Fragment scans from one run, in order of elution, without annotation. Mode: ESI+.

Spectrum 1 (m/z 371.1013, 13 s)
#|m/e|I(rel)
1|120.082|11
2|131.925|13
3|131.947|12
4|197.055|20
5|197.088|13
6|197.147|13
7|197.215|17
8|200.027|16
9|270.182|15
10|340.957|45
11|341.064|13
12|342.888|17
13|352.888|14
14|355.069|100

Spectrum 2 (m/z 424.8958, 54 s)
#|m/e|I(rel)
1|131.950|9
2|132.015|7
3|173.034|10
4|197.061|7
5|197.098|9
6|197.146|8
7|197.214|7
8|200.025|8
9|288.921|100
10|340.958|28
11|342.872|8
12|353.129|14
13|356.851|11
14|356.907|22

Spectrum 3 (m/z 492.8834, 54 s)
#|m/e|I(rel)
1|131.949|11
2|197.087|11
3|197.169|14
4|200.025|11
5|270.157|15
6|288.921|11
7|340.942|33
8|342.886|12
9|352.856|12
10|356.908|19
11|409.224|10
12|424.895|100
13|466.702|13
14|474.918|9

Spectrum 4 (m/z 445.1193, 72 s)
#|m/e|I(rel)
1|120.077|12
2|131.954|12
3|131.999|14
4|132.051|12
5|197.099|11
6|197.169|13
7|197.236|12
8|200.023|17
9|270.173|16
10|340.943|43
11|342.875|14
12|352.879|17
13|359.029|9
14|429.088|100

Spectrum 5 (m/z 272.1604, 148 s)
#|m/e|I(rel)
1|70.938|9
2|70.941|9
3|70.956|21
4|70.969|14
5|70.987|9
6|70.992|12
7|70.999|9
8|71.018|9
9|71.022|10
10|120.067|11
11|197.139|9
12|200.026|10
13|227.102|100
14|270.150|13

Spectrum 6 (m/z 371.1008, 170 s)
#|m/e|I(rel)
1|131.932|12
2|131.978|9
3|197.070|12
4|197.122|12
5|197.190|14
6|200.025|14
7|270.168|11
8|340.926|23
9|340.945|24
10|340.984|13
11|342.879|11
12|348.928|9
13|352.870|11
14|355.069|100

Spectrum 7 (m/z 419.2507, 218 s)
#|m/e|I(rel)
1|131.976|3
2|131.991|3
3|191.089|6
4|192.095|25
5|193.102|12
6|197.144|3
7|197.241|3
8|200.024|3
9|210.128|100
10|270.158|3
11|340.938|10
12|342.874|3
13|352.861|3
14|409.234|2

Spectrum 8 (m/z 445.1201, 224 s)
#|m/e|I(rel)
1|131.924|11
2|131.964|11
3|197.047|11
4|197.101|14
5|197.162|14
6|197.181|13
7|197.224|13
8|199.207|13
9|200.023|16
10|326.041|12
11|340.938|55
12|342.857|13
13|357.053|18
14|429.088|100

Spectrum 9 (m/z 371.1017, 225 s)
#|m/e|I(rel)
1|94.870|13
2|120.069|14
3|131.957|16
4|197.064|12
5|197.139|12
6|197.168|16
7|197.226|15
8|200.025|17
9|270.154|18
10|340.929|25
11|340.963|33
12|342.870|15
13|352.857|17
14|355.069|100

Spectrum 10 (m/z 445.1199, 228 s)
#|m/e|I(rel)
1|120.074|13
2|131.941|17
3|131.996|19
4|197.048|13
5|197.083|19
6|197.203|16
7|200.026|18
8|270.161|15
9|340.915|48
10|341.020|13
11|342.885|16
12|352.860|14
13|409.236|13
14|429.088|100

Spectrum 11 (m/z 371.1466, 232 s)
#|m/e|I(rel)
1|120.074|13
2|131.924|14
3|131.951|9
4|132.010|13
5|197.099|16
6|197.161|13
7|197.229|13
8|200.025|16
9|270.166|13
10|326.079|12
11|340.885|46
12|342.873|13
13|352.869|14
14|355.069|100

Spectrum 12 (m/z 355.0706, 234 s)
#|m/e|I(rel)
1|131.953|19
2|131.984|12
3|197.013|38
4|197.064|14
5|197.100|17
6|197.157|15
7|197.216|12
8|200.027|24
9|266.999|42
10|268.976|12
11|285.009|100
12|325.907|12
13|340.907|54
14|342.871|18

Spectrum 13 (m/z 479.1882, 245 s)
#|m/e|I(rel)
1|131.958|9
2|132.006|9
3|189.088|21
4|197.089|9
5|197.117|11
6|197.168|9
7|197.238|9
8|200.027|11
9|317.066|20
10|340.905|18
11|340.939|23
12|342.874|11
13|461.177|100
14|466.687|15

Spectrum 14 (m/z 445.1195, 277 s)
#|m/e|I(rel)
1|120.072|10
2|131.920|9
3|131.959|9
4|132.006|12
5|197.094|13
6|197.175|10
7|197.218|11
8|200.027|15
9|270.161|13
10|340.928|34
11|342.874|13
12|352.861|14
13|409.238|13
14|429.088|100

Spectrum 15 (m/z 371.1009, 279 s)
#|m/e|I(rel)
1|131.942|13
2|131.966|12
3|132.000|11
4|197.078|13
5|197.120|11
6|197.180|16
7|197.200|11
8|197.242|15
9|200.029|18
10|340.920|47
11|341.028|11
12|342.883|13
13|352.862|12
14|355.069|100

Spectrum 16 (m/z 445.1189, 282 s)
#|m/e|I(rel)
1|120.078|18
2|131.963|13
3|132.054|12
4|132.098|11
5|197.114|19
6|197.192|15
7|200.031|22
8|270.174|19
9|340.923|60
10|342.887|18
11|352.879|23
12|359.028|11
13|409.263|11
14|429.088|100

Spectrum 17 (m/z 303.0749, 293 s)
#|m/e|I(rel)
1|70.970|18
2|70.975|19
3|70.978|21
4|70.983|16
5|70.987|20
6|70.991|22
7|71.014|20
8|197.209|16
9|200.029|19
10|215.085|18
11|257.095|86
12|261.090|65
13|270.175|17
14|285.090|100

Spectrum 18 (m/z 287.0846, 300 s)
#|m/e|I(rel)
1|70.932|7
2|70.949|12
3|70.958|6
4|70.962|10
5|70.967|8
6|70.988|6
7|70.993|8
8|71.014|6
9|131.985|6
10|177.067|100
11|197.135|6
12|200.028|6
13|270.073|14
14|270.157|6

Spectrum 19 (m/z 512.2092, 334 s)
#|m/e|I(rel)
1|131.978|15
2|132.031|9
3|168.009|9
4|197.094|10
5|197.141|10
6|199.208|12
7|200.025|16
8|270.143|15
9|279.137|100
10|340.959|39
11|342.877|12
12|352.840|12
13|409.211|10
14|466.693|20

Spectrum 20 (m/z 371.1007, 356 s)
#|m/e|I(rel)
1|131.964|11
2|131.988|11
3|132.042|9
4|132.051|12
5|132.095|10
6|197.133|13
7|197.165|13
8|197.211|13
9|200.025|16
10|270.155|10
11|340.962|46
12|342.892|14
13|352.843|11
14|355.069|100

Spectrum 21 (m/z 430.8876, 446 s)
#|m/e|I(rel)
1|131.956|11
2|132.066|11
3|197.099|11
4|197.178|14
5|200.025|14
6|208.952|11
7|253.194|28
8|254.198|68
9|318.922|14
10|320.920|27
11|337.252|26
12|340.959|35
13|342.887|12
14|412.284|100

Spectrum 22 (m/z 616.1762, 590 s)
#|m/e|I(rel)
1|197.134|17
2|197.217|12
3|197.251|12
4|200.030|17
5|270.164|19
6|340.958|28
7|340.979|35
8|341.018|12
9|342.870|14
10|352.863|17
11|409.241|12
12|466.685|21
13|557.163|100
14|571.577|30

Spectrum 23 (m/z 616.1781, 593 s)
#|m/e|I(rel)
1|197.101|16
2|197.151|12
3|197.177|12
4|197.245|12
5|200.030|18
6|270.164|14
7|340.994|44
8|342.870|13
9|352.871|12
10|466.687|19
11|557.163|100
12|558.166|13
13|571.584|21
14|598.462|14

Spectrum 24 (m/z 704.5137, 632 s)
#|m/e|I(rel)
1|197.045|13
2|197.121|13
3|197.212|13
4|200.029|13
5|270.171|19
6|341.019|46
7|342.865|15
8|352.874|15
9|409.253|13
10|466.677|22
11|480.302|13
12|571.597|28
13|672.013|32
14|687.487|100

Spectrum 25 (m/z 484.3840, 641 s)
#|m/e|I(rel)
1|120.070|13
2|131.891|12
3|131.899|11
4|197.014|13
5|197.134|11
6|200.029|16
7|270.156|16
8|340.981|25
9|341.018|26
10|341.047|14
11|342.866|15
12|352.857|15
13|466.673|19
14|467.356|100

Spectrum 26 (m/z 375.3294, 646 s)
#|m/e|I(rel)
1|131.921|12
2|131.966|14
3|131.992|16
4|132.006|14
5|197.023|12
6|197.105|13
7|197.173|16
8|200.030|18
9|211.205|21
10|270.167|15
11|313.236|100
12|340.953|48
13|342.866|18
14|352.868|16

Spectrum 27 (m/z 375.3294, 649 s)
#|m/e|I(rel)
1|131.938|13
2|131.956|11
3|131.974|12
4|132.013|12
5|197.021|15
6|197.060|11
7|197.080|13
8|197.098|13
9|197.146|13
10|197.221|16
11|200.033|18
12|313.237|100
13|340.981|46
14|342.884|20

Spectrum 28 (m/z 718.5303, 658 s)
#|m/e|I(rel)
1|197.128|10
2|199.210|8
3|200.028|11
4|270.162|13
5|287.257|9
6|341.010|34
7|342.867|10
8|352.864|12
9|409.240|9
10|466.680|17
11|474.930|10
12|571.578|22
13|672.015|23
14|701.504|100

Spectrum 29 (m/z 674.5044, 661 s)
#|m/e|I(rel)
1|197.175|10
2|200.029|20
3|270.171|16
4|340.974|9
5|341.024|40
6|342.858|13
7|352.876|12
8|409.254|11
9|466.667|20
10|474.922|9
11|571.596|29
12|638.932|9
13|657.477|100
14|672.001|28

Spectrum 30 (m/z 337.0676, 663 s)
#|m/e|I(rel)
1|94.879|12
2|120.081|12
3|131.969|16
4|132.010|11
5|197.126|15
6|197.174|11
7|197.243|12
8|200.028|18
9|270.180|18
10|304.087|10
11|305.092|12
12|308.065|55
13|309.069|64
14|337.067|100

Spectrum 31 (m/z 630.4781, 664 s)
#|m/e|I(rel)
1|197.101|13
2|197.178|13
3|197.202|10
4|200.029|17
5|270.164|19
6|340.964|10
7|341.018|53
8|342.883|15
9|352.868|14
10|409.244|12
11|459.279|13
12|466.702|23
13|571.586|28
14|613.451|100

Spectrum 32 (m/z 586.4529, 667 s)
#|m/e|I(rel)
1|197.114|20
2|197.151|12
3|197.195|13
4|197.252|15
5|200.030|17
6|270.169|21
7|340.991|49
8|342.866|12
9|348.927|11
10|352.874|17
11|466.676|21
12|474.929|15
13|569.425|100
14|571.593|30

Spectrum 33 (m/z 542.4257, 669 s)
#|m/e|I(rel)
1|197.119|13
2|197.129|13
3|197.184|15
4|197.230|15
5|200.029|19
6|270.162|14
7|326.001|15
8|340.987|48
9|342.873|18
10|352.862|15
11|409.240|12
12|466.686|24
13|474.945|16
14|525.399|100

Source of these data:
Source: Homo sapiens
Mass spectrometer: LTQ Orbitrap
Run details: time: 60 min; method: positive ionization, DDA, LTQ Orbitrap; treatment: bilberry (Vaccinium myrtillus) supplement; material: urine
Dataset: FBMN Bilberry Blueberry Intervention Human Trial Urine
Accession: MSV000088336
